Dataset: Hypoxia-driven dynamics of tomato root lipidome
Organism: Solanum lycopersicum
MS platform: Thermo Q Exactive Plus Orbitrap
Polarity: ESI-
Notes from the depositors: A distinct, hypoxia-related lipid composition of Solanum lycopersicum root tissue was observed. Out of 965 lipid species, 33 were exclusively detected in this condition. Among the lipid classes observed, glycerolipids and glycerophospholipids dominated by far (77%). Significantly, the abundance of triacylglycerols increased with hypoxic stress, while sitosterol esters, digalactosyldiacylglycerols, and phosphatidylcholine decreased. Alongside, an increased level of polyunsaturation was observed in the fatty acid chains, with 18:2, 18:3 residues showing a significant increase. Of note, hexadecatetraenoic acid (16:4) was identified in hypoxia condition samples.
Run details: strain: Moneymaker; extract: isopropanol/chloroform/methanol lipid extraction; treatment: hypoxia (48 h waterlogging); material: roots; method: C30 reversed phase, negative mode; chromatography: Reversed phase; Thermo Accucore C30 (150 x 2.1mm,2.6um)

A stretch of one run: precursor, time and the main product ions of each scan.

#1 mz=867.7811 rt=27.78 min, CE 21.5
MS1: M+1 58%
(867.784;100),
(823.798;2),
(521.575;2),
(368.420;2),
(358.781;1),
(179.140;1),
(136.914;1)

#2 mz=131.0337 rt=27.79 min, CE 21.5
(131.033;20),
(113.925;29),
(99.924;14),
(87.044;56),
(70.073;100)

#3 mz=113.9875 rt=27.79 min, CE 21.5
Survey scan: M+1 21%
(113.987;16),
(97.930;3),
(97.872;2),
(69.998;94),
(68.994;100),
(59.049;6),
(57.033;4)

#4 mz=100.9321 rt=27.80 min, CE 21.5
(100.945;49),
(100.932;100),
(100.924;39),
(99.924;37)

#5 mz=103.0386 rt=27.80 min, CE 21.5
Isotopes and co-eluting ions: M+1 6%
(103.039;23),
(59.049;23),
(57.033;100)

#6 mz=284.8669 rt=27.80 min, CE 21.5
(252.877;100),
(158.889;8),
(157.520;4),
(112.984;19),
(71.308;4),
(69.855;51),
(54.723;5),
(51.289;4)

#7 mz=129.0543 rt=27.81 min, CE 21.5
(101.022;61),
(85.028;100),
(63.048;48),
(61.987;57),
(52.984;48)

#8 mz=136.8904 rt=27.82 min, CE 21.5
(136.890;100),
(93.044;4),
(93.033;9),
(91.926;2),
(51.918;2)

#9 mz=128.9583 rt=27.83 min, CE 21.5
(110.470;20),
(93.622;20),
(85.028;35),
(78.166;22),
(72.467;19),
(71.054;100),
(64.803;16),
(60.529;16),
(56.281;19)

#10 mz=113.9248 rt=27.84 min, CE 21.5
(113.925;26),
(99.859;2),
(97.930;2),
(88.113;2),
(69.998;89),
(68.994;100),
(59.049;5),
(57.033;3)

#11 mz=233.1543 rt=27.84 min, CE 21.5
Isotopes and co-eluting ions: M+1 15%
(233.154;100),
(201.940;5),
(200.938;3),
(188.941;2),
(138.998;7),
(126.074;1),
(112.984;3),
(83.049;3),
(51.977;1)

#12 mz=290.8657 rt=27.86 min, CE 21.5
(290.866;3),
(258.876;100),
(258.847;3),
(164.888;8),
(112.984;3)

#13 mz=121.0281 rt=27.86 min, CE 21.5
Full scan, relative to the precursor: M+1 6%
(121.028;100),
(78.054;2),
(70.897;5),
(70.892;11),
(61.986;2),
(61.896;2),
(53.990;2)

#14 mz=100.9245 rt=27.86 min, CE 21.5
(100.924;100),
(70.897;12),
(70.893;19)

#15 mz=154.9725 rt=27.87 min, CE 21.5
(154.972;2),
(112.984;100),
(111.080;2),
(111.044;2),
(101.037;2),
(70.072;1),
(68.994;17),
(60.986;27),
(58.990;10),
(52.924;1)

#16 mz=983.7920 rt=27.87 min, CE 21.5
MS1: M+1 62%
(942.514;31),
(554.182;31),
(367.778;36),
(70.935;100),
(70.931;64)

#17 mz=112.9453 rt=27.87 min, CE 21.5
(68.994;100),
(59.049;2)

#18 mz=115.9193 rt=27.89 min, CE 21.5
(115.919;100),
(99.924;12)

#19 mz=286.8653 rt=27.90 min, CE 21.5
(267.854;6),
(255.876;6),
(254.875;100),
(240.036;5),
(205.817;5),
(112.984;24),
(71.054;21),
(71.050;9),
(69.003;4),
(62.976;5)

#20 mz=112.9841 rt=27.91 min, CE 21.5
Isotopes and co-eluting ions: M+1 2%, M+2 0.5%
(112.984;11),
(68.994;100),
(59.049;2)

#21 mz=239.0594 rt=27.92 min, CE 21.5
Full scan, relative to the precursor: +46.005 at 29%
(223.028;100),
(207.877;6),
(206.942;12),
(206.899;8),
(195.138;30),
(194.791;4),
(164.893;5),
(119.985;4),
(102.955;9)

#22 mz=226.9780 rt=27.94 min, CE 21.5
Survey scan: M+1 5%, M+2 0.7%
(112.984;100),
(68.994;7)

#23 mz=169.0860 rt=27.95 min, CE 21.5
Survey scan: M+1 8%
(169.086;33),
(158.033;4),
(126.100;5),
(125.096;100),
(125.059;6),
(71.049;5)

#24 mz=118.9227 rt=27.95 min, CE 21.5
(118.923;100),
(100.924;8)

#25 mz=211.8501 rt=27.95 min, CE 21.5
(211.849;14),
(180.858;39),
(179.858;100),
(118.923;17)

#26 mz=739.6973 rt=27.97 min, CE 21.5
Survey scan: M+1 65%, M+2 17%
(739.697;100),
(730.893;2),
(695.704;4),
(637.121;1),
(455.428;1),
(190.091;1),
(70.935;2),
(70.932;7)

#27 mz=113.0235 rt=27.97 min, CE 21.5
(68.994;100),
(59.049;2)

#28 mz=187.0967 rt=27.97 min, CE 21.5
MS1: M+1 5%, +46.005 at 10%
(187.097;100),
(166.884;3),
(159.893;22),
(158.892;23),
(143.897;14),
(142.897;11),
(125.096;40),
(115.920;3),
(100.932;5),
(67.002;3)

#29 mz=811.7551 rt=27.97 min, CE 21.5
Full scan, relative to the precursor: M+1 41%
(811.754;100),
(764.334;3),
(702.829;2),
(447.039;2),
(394.833;2),
(268.850;2),
(165.976;2),
(154.885;2),
(120.083;2)

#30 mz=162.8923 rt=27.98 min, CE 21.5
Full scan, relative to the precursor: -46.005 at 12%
(162.892;100),
(156.959;3),
(119.049;4),
(118.991;9),
(101.923;5),
(60.084;3),
(59.039;3)
